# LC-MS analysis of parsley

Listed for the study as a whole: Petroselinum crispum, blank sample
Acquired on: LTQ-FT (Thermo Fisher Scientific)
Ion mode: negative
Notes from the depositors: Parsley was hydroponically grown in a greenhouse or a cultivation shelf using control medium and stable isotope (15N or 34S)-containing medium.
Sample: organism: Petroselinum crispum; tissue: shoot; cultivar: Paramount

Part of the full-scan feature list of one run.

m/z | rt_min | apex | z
991.4041 | 37.26 | 7.3e4 | 1
713.3039 | 37.26 | 7.0e4 | 1
771.2730 | 37.26 | 6.1e4 | 1
731.3139 | 37.26 | 4.0e4 | 1
808.2267 | 37.26 | 3.2e4 | 2
803.2990 | 37.26 | 2.0e4 | 1
773.2522 | 37.26 | 2.0e4 | 1
831.2215 | 37.26 | 1.7e4 | 1
293.1246 | 37.30 | 8.5e4 | 1
433.2087 | 37.30 | 3.6e4 | 1
665.2670 | 37.30 | 3.2e4 | 1
645.1757 | 37.30 | 2.8e4 | -
665.3036 | 37.30 | 2.8e4 | 1
711.3089 | 37.33 | 5.2e4 | 1
965.7598 | 37.33 | 3.3e4 | -
445.1722 | 37.33 | 3.2e4 | 1
933.2893 | 37.36 | 7.4e4 | 1
339.1666 | 37.36 | 3.8e4 | -
802.2073 | 37.36 | 2.4e4 | 2
1122.7913 | 37.36 | 2.2e4 | 2
531.1839 | 37.36 | 1.9e4 | -
1125.3434 | 37.39 | 6.9e4 | 1
959.2394 | 37.39 | 3.9e4 | 2
979.3316 | 37.39 | 2.9e4 | 1
755.3354 | 37.39 | 2.3e4 | 1
702.1527 | 37.39 | 2.0e4 | -
675.1342 | 37.39 | 2.0e4 | 1
1137.3540 | 37.39 | 1.8e4 | 1
1147.3744 | 37.43 | 4.1e4 | 1
817.2050 | 37.43 | 2.9e4 | 1
497.1519 | 37.43 | 1.8e4 | -
857.2003 | 37.47 | 9.3e4 | 1
539.2351 | 37.47 | 3.5e4 | 1
945.4191 | 37.47 | 3.0e4 | 1
771.1991 | 37.47 | 2.7e4 | 1
437.2034 | 37.47 | 2.5e4 | -
1013.3144 | 37.47 | 2.2e4 | 1
525.2197 | 37.50 | 9.1e4 | 1
836.3700 | 37.50 | 4.7e4 | 1
361.1509 | 37.50 | 2.7e4 | 1
653.2453 | 37.50 | 2.6e4 | 1
523.2040 | 37.50 | 2.5e4 | 1
581.5688 | 37.50 | 1.7e4 | -
517.1569 | 37.53 | 4.7e4 | -
479.2140 | 37.53 | 4.6e4 | 1
387.1663 | 37.59 | 3.9e4 | -
759.3089 | 37.63 | 2.5e4 | 1
1101.3676 | 37.63 | 2.4e4 | 1
527.2355 | 37.63 | 2.3e4 | -
895.3844 | 37.63 | 1.9e4 | 1
1379.3562 | 37.66 | 2.3e4 | 1
665.3243 | 37.66 | 2.3e4 | 1
389.1822 | 37.66 | 1.9e4 | -
118.6325 | 37.66 | 1.7e4 | -
965.3544 | 37.66 | 1.7e4 | 1
487.1463 | 37.70 | 3.8e4 | 1
413.1095 | 37.70 | 3.0e4 | 1
473.1095 | 37.70 | 2.8e4 | 1
581.6041 | 37.70 | 2.6e4 | -
650.0279 | 37.70 | 2.3e4 | -
579.2666 | 37.70 | 2.1e4 | 1
433.1722 | 37.70 | 2.1e4 | 1
613.9162 | 37.70 | 1.9e4 | -
1063.3523 | 37.70 | 1.9e4 | 1
480.4565 | 37.70 | 1.7e4 | -
993.3833 | 37.74 | 8.5e4 | 1
577.1783 | 37.74 | 8.3e4 | 1
515.1412 | 37.74 | 1.8e4 | 1
1233.3175 | 37.78 | 4.5e4 | 1
605.1729 | 37.78 | 3.7e4 | 1
581.5793 | 37.78 | 2.1e4 | -
649.9989 | 37.78 | 2.0e4 | -
533.1519 | 37.82 | 8.3e4 | 1
863.3199 | 37.82 | 7.7e4 | 1
1071.3220 | 37.82 | 3.9e4 | 1
477.1045 | 37.82 | 3.7e4 | 1
887.2106 | 37.82 | 3.6e4 | 1
547.1677 | 37.82 | 2.4e4 | 1
785.2517 | 37.82 | 2.2e4 | 1
755.1838 | 37.86 | 3.6e4 | 1
377.1821 | 37.86 | 2.1e4 | -
857.3102 | 37.86 | 1.9e4 | 1
353.0883 | 37.86 | 1.9e4 | -
507.1996 | 37.86 | 1.8e4 | -
613.8915 | 37.86 | 1.7e4 | -
581.1519 | 37.86 | 1.7e4 | 1
609.2043 | 37.89 | 4.1e4 | 1
471.1514 | 37.89 | 3.5e4 | 1
951.4081 | 37.89 | 3.2e4 | 1
651.1572 | 37.89 | 2.9e4 | 1
1157.3590 | 37.89 | 2.3e4 | 1
497.1801 | 37.89 | 1.8e4 | -
542.1622 | 37.93 | 4.7e4 | 1
563.1989 | 37.93 | 3.1e4 | 1
540.1664 | 37.93 | 2.9e4 | 1
815.2987 | 37.93 | 2.6e4 | 1
437.2034 | 37.96 | 2.7e4 | 1
969.4187 | 37.99 | 8.1e4 | 1
711.3085 | 37.99 | 5.5e4 | 1
483.2089 | 37.99 | 4.0e4 | 1
665.3033 | 37.99 | 3.3e4 | 1
523.2040 | 37.99 | 2.4e4 | -
503.1777 | 37.99 | 1.9e4 | 1
405.1771 | 37.99 | 1.7e4 | -
579.2302 | 38.02 | 4.8e4 | 1
595.1672 | 38.02 | 2.5e4 | 1
391.1615 | 38.02 | 2.0e4 | -
637.2722 | 38.02 | 2.0e4 | 1
535.2402 | 38.02 | 1.8e4 | -
433.2085 | 38.06 | 3.8e4 | 1
473.1669 | 38.06 | 2.0e4 | -
563.2351 | 38.09 | 3.8e4 | -
519.1726 | 38.09 | 2.7e4 | 1
897.3980 | 38.09 | 2.2e4 | 1
581.5847 | 38.09 | 2.2e4 | -
981.3829 | 38.09 | 2.2e4 | 1
435.1878 | 38.09 | 1.7e4 | -
679.2097 | 38.12 | 5.0e4 | 1
561.2592 | 38.12 | 3.4e4 | 1
725.2150 | 38.12 | 2.6e4 | 1
607.2644 | 38.12 | 2.3e4 | -
391.1978 | 38.12 | 2.2e4 | -
526.1967 | 38.12 | 2.1e4 | -
837.3402 | 38.16 | 9.6e4 | 1
835.3246 | 38.16 | 3.3e4 | 1
1027.4604 | 38.16 | 3.0e4 | 1
885.3605 | 38.16 | 2.5e4 | 1
593.2093 | 38.16 | 2.2e4 | 1
577.2145 | 38.20 | 4.7e4 | 1
799.2097 | 38.20 | 3.1e4 | 1
793.2395 | 38.20 | 2.2e4 | -
401.1333 | 38.20 | 1.9e4 | -
933.3247 | 38.20 | 1.7e4 | 1
437.1226 | 38.23 | 5.1e4 | 1
1251.4585 | 38.23 | 4.0e4 | 1
581.6144 | 38.23 | 3.3e4 | -
526.2233 | 38.23 | 3.2e4 | -
889.2982 | 38.23 | 3.2e4 | 1
401.1523 | 38.23 | 3.0e4 | 1
613.9259 | 38.23 | 2.7e4 | -
839.2747 | 38.23 | 2.6e4 | 1
401.1385 | 38.23 | 2.4e4 | 1
690.6633 | 38.23 | 2.3e4 | -
921.3986 | 38.23 | 1.9e4 | 1
1105.0354 | 38.23 | 1.7e4 | -
787.2673 | 38.23 | 1.7e4 | -
293.0882 | 38.23 | 1.7e4 | -
803.2986 | 38.27 | 8.1e4 | 1
729.2620 | 38.27 | 3.7e4 | 1
355.1039 | 38.27 | 3.2e4 | -
1159.4111 | 38.27 | 3.0e4 | 1
833.3086 | 38.27 | 2.8e4 | -
875.3555 | 38.27 | 2.6e4 | 1
385.1145 | 38.27 | 2.4e4 | 1
907.3454 | 38.30 | 5.2e4 | 1
849.2776 | 38.30 | 3.8e4 | 1
464.1415 | 38.30 | 3.8e4 | 1
839.3199 | 38.30 | 2.2e4 | 1
539.2355 | 38.30 | 2.2e4 | -
581.6416 | 38.30 | 1.9e4 | -
499.1230 | 38.30 | 1.8e4 | -
911.3784 | 38.34 | 8.3e4 | 1
883.4181 | 38.34 | 4.0e4 | 1
1015.3878 | 38.34 | 2.4e4 | -
526.2384 | 38.34 | 2.2e4 | -
371.1715 | 38.34 | 2.1e4 | -
579.2666 | 38.34 | 1.8e4 | -
756.2549 | 38.37 | 6.6e4 | -
481.2661 | 38.37 | 4.8e4 | 1
613.2357 | 38.37 | 4.3e4 | 1
650.0330 | 38.37 | 3.1e4 | -
552.5280 | 38.37 | 2.5e4 | -
907.3093 | 38.37 | 2.1e4 | -
489.1257 | 38.37 | 1.7e4 | -
758.2494 | 38.41 | 8.4e4 | 1
1215.3971 | 38.41 | 5.9e4 | 1
354.1022 | 38.41 | 3.8e4 | -
1231.3743 | 38.41 | 3.2e4 | 1
1097.2590 | 38.41 | 3.2e4 | -
985.3572 | 38.41 | 2.9e4 | 1
896.2229 | 38.41 | 2.5e4 | 2
623.1624 | 38.41 | 1.8e4 | -
819.3316 | 38.41 | 1.7e4 | -
356.0979 | 38.44 | 5.1e4 | 1
1157.3586 | 38.44 | 4.3e4 | 1
695.1278 | 38.44 | 4.2e4 | 1
1052.2526 | 38.44 | 4.0e4 | 1
526.2086 | 38.44 | 3.6e4 | -
581.5959 | 38.44 | 3.5e4 | -
1050.2580 | 38.44 | 3.3e4 | -
650.0142 | 38.44 | 3.1e4 | -
765.2451 | 38.44 | 2.6e4 | 1
480.4520 | 38.44 | 2.3e4 | -
736.6787 | 38.44 | 2.0e4 | -
879.3874 | 38.44 | 1.9e4 | 1
442.0185 | 38.44 | 1.9e4 | -
531.1147 | 38.44 | 1.7e4 | -
1391.3039 | 38.46 | 7.4e4 | 1
489.1045 | 38.46 | 7.2e4 | 1
1233.3535 | 38.46 | 6.4e4 | 1
695.6478 | 38.46 | 6.3e4 | -
363.0924 | 38.46 | 5.4e4 | -
1043.2250 | 38.46 | 4.9e4 | 2
861.3042 | 38.46 | 3.5e4 | 1
1031.2900 | 38.46 | 3.3e4 | 1
820.3230 | 38.46 | 3.1e4 | 1
690.6516 | 38.46 | 2.3e4 | -
873.3406 | 38.46 | 2.3e4 | -
1381.2652 | 38.46 | 2.0e4 | -
818.3295 | 38.46 | 1.8e4 | -
559.1676 | 38.49 | 4.9e4 | 1
335.1351 | 38.49 | 4.6e4 | -
874.3336 | 38.49 | 4.0e4 | 1
799.3616 | 38.49 | 3.1e4 | 1
872.3384 | 38.49 | 2.1e4 | -
1421.3533 | 38.49 | 1.7e4 | 1
613.9347 | 38.49 | 1.7e4 | -
853.3725 | 38.52 | 4.0e4 | 1
725.1939 | 38.52 | 3.8e4 | 1
581.6059 | 38.52 | 3.7e4 | -
526.2158 | 38.52 | 3.4e4 | -
361.0966 | 38.52 | 3.0e4 | -
613.9170 | 38.52 | 2.9e4 | -
1027.4617 | 38.52 | 2.6e4 | -
480.4590 | 38.52 | 2.3e4 | -
553.2070 | 38.52 | 2.2e4 | -
973.4509 | 38.52 | 2.1e4 | 1
1155.3050 | 38.52 | 1.8e4 | 1
923.3782 | 38.55 | 5.4e4 | 1
879.3336 | 38.55 | 3.8e4 | 1
949.4510 | 38.55 | 3.2e4 | 1
775.3613 | 38.55 | 2.9e4 | 1
827.3183 | 38.55 | 2.3e4 | 1
1023.4291 | 38.55 | 2.3e4 | 1
1081.4727 | 38.55 | 1.7e4 | 1
1021.2478 | 38.58 | 8.6e4 | 1
977.3888 | 38.58 | 8.1e4 | 1
899.3776 | 38.58 | 7.4e4 | 1
881.3288 | 38.58 | 6.3e4 | 1
1027.3881 | 38.58 | 3.7e4 | 1
953.4249 | 38.58 | 2.9e4 | 1
1003.4617 | 38.58 | 2.7e4 | 1
581.5860 | 38.58 | 2.4e4 | -
1051.2950 | 38.58 | 2.2e4 | 1
925.4513 | 38.58 | 2.2e4 | 1
526.1994 | 38.58 | 2.1e4 | -
515.1415 | 38.58 | 1.7e4 | -
727.2457 | 38.62 | 9.4e4 | 1
625.1781 | 38.62 | 8.5e4 | 1
517.1570 | 38.62 | 6.7e4 | 1
465.1622 | 38.62 | 5.5e4 | 1
803.3183 | 38.62 | 4.0e4 | 1
875.4138 | 38.62 | 2.9e4 | 1
949.3769 | 38.62 | 2.8e4 | 1
487.1465 | 38.62 | 2.2e4 | 1
563.1627 | 38.62 | 2.1e4 | 1
801.3228 | 38.62 | 2.0e4 | 1
435.1880 | 38.62 | 2.0e4 | -
899.4143 | 38.62 | 1.7e4 | 1
509.1521 | 38.65 | 9.5e4 | 1
951.2786 | 38.65 | 3.5e4 | 1
391.1979 | 38.65 | 2.7e4 | -
947.4345 | 38.65 | 1.9e4 | 1
433.2086 | 38.69 | 6.9e4 | 1
361.0968 | 38.69 | 6.7e4 | 1
761.2882 | 38.69 | 6.6e4 | 1
835.2521 | 38.69 | 5.2e4 | 1
537.1834 | 38.69 | 2.8e4 | 1
609.1469 | 38.69 | 2.3e4 | -
661.2356 | 38.69 | 2.1e4 | 1
843.2580 | 38.69 | 2.1e4 | 1
935.2471 | 38.69 | 1.9e4 | -
607.1892 | 38.69 | 1.8e4 | -
689.1928 | 38.72 | 8.0e4 | 1
713.3035 | 38.72 | 6.5e4 | -
687.1971 | 38.72 | 4.1e4 | 1
817.2778 | 38.72 | 3.8e4 | 1
491.1778 | 38.72 | 2.3e4 | -
437.1670 | 38.76 | 7.8e4 | 1
833.3093 | 38.76 | 7.1e4 | 1
763.2670 | 38.76 | 7.0e4 | 1
655.2616 | 38.76 | 5.9e4 | 1
803.2986 | 38.76 | 4.7e4 | 1
719.2773 | 38.76 | 2.9e4 | 1
831.2936 | 38.76 | 2.8e4 | 1
671.2566 | 38.76 | 2.4e4 | 1
613.1409 | 38.76 | 2.3e4 | 1
977.2962 | 38.76 | 2.1e4 | 1
827.2624 | 38.76 | 2.1e4 | 1
707.2782 | 38.76 | 1.9e4 | 1
501.1622 | 38.79 | 2.7e4 | 1
857.2735 | 38.79 | 2.2e4 | 1
581.6323 | 38.79 | 1.8e4 | -
845.3491 | 38.79 | 1.8e4 | -
645.2048 | 38.83 | 2.0e4 | -
1163.3330 | 38.83 | 1.8e4 | 1
459.1151 | 38.83 | 1.7e4 | -
769.2195 | 38.86 | 4.7e4 | 1
383.1928 | 38.86 | 3.8e4 | 1
581.6130 | 38.86 | 2.8e4 | -
1233.3768 | 38.86 | 2.8e4 | 1
1189.3824 | 38.86 | 2.7e4 | 1
526.2215 | 38.86 | 2.5e4 | -
495.2090 | 38.86 | 2.4e4 | -
613.9237 | 38.86 | 2.3e4 | -
552.1404 | 38.86 | 2.1e4 | -
1231.3593 | 38.86 | 2.0e4 | 1
681.1495 | 38.86 | 2.0e4 | -
561.1258 | 38.89 | 7.0e4 | 1
477.1047 | 38.89 | 3.7e4 | 1
1095.3002 | 38.89 | 3.2e4 | 1
1169.2872 | 38.89 | 2.4e4 | 1
145.0348 | 38.89 | 1.8e4 | -
823.1358 | 38.89 | 1.8e4 | -
1263.3664 | 38.93 | 8.6e4 | 1
1159.3386 | 38.93 | 7.5e4 | 1
1451.8259 | 38.93 | 5.7e4 | 1
1187.3691 | 38.93 | 3.4e4 | 1
1495.3676 | 38.93 | 2.4e4 | 1
613.9046 | 38.93 | 2.3e4 | -
399.1302 | 38.93 | 2.2e4 | 1
613.2148 | 38.93 | 1.9e4 | -
1251.7951 | 38.93 | 1.9e4 | -
389.1822 | 38.97 | 3.2e4 | 1
581.5944 | 38.97 | 2.9e4 | -
650.0144 | 38.97 | 2.8e4 | -
563.1625 | 38.97 | 2.7e4 | 1
433.1723 | 38.97 | 2.7e4 | 1
971.3785 | 38.97 | 2.4e4 | 1
552.5164 | 38.97 | 1.9e4 | -
736.6804 | 38.97 | 1.9e4 | -
690.6397 | 38.97 | 1.8e4 | -
713.3035 | 39.00 | 5.7e4 | 1
1191.3998 | 39.00 | 5.4e4 | 1
1421.3155 | 39.00 | 2.8e4 | 1
567.1938 | 39.00 | 2.1e4 | -
557.1883 | 39.00 | 1.7e4 | 1
1165.3854 | 39.03 | 8.2e4 | 1
375.1665 | 39.03 | 4.1e4 | 1
873.3981 | 39.03 | 3.0e4 | 1
581.2096 | 39.03 | 2.6e4 | 1
1233.3502 | 39.03 | 2.1e4 | 1
581.5735 | 39.03 | 1.9e4 | -
821.3818 | 39.03 | 1.8e4 | 1
526.1878 | 39.03 | 1.8e4 | -
649.9913 | 39.03 | 1.7e4 | -
899.4142 | 39.03 | 1.7e4 | -
1161.3908 | 39.07 | 2.4e4 | 1
421.0981 | 39.07 | 2.4e4 | 1
711.2874 | 39.07 | 2.0e4 | 1
1083.3577 | 39.07 | 1.9e4 | 1
951.4664 | 39.07 | 1.7e4 | -
851.3564 | 39.07 | 1.7e4 | -
699.2509 | 39.10 | 6.7e4 | 1
1135.3747 | 39.10 | 3.5e4 | 1
739.1882 | 39.10 | 2.9e4 | 1
825.3405 | 39.10 | 2.6e4 | 1
651.2905 | 39.10 | 2.5e4 | 1
605.2855 | 39.10 | 2.1e4 | 1
593.1518 | 39.13 | 4.1e4 | 1
385.1145 | 39.13 | 3.3e4 | 1
431.1201 | 39.13 | 3.2e4 | 1
827.1892 | 39.13 | 2.9e4 | 1
803.3920 | 39.13 | 2.3e4 | 1
619.1884 | 39.16 | 8.3e4 | 1
493.1931 | 39.16 | 1.8e4 | -
683.1468 | 39.23 | 6.7e4 | 1
639.1573 | 39.23 | 5.8e4 | 1
665.1940 | 39.23 | 3.5e4 | 1
827.3920 | 39.23 | 2.5e4 | 1
521.1883 | 39.23 | 2.2e4 | -
1239.4365 | 39.23 | 1.7e4 | 1
437.2034 | 39.23 | 1.7e4 | 1
565.2507 | 39.26 | 9.6e4 | 1
817.2195 | 39.26 | 3.2e4 | 1
361.1509 | 39.26 | 3.1e4 | 1
489.1619 | 39.26 | 3.0e4 | 1
1263.4376 | 39.26 | 2.1e4 | 1
845.2145 | 39.26 | 1.9e4 | 1
503.1777 | 39.29 | 6.2e4 | 1
335.1351 | 39.29 | 5.1e4 | 1
799.1852 | 39.29 | 2.2e4 | 1
543.1362 | 39.29 | 2.1e4 | 1
799.3612 | 39.29 | 2.0e4 | 1
581.6398 | 39.29 | 1.7e4 | -
449.1094 | 39.33 | 8.7e4 | 1
551.1778 | 39.33 | 5.3e4 | 1
431.1564 | 39.33 | 2.5e4 | 1
581.6132 | 39.33 | 2.0e4 | -
650.0380 | 39.33 | 1.8e4 | -
791.3347 | 39.36 | 4.0e4 | 1
1127.3264 | 39.36 | 3.0e4 | 1
517.1569 | 39.36 | 2.4e4 | 1
501.1619 | 39.36 | 2.3e4 | 1
767.3352 | 39.36 | 1.7e4 | 1
519.2453 | 39.39 | 3.8e4 | -
777.2248 | 39.39 | 2.9e4 | 1
793.3508 | 39.39 | 2.4e4 | 1
325.1328 | 39.39 | 1.9e4 | 1
563.2352 | 39.43 | 6.8e4 | 1
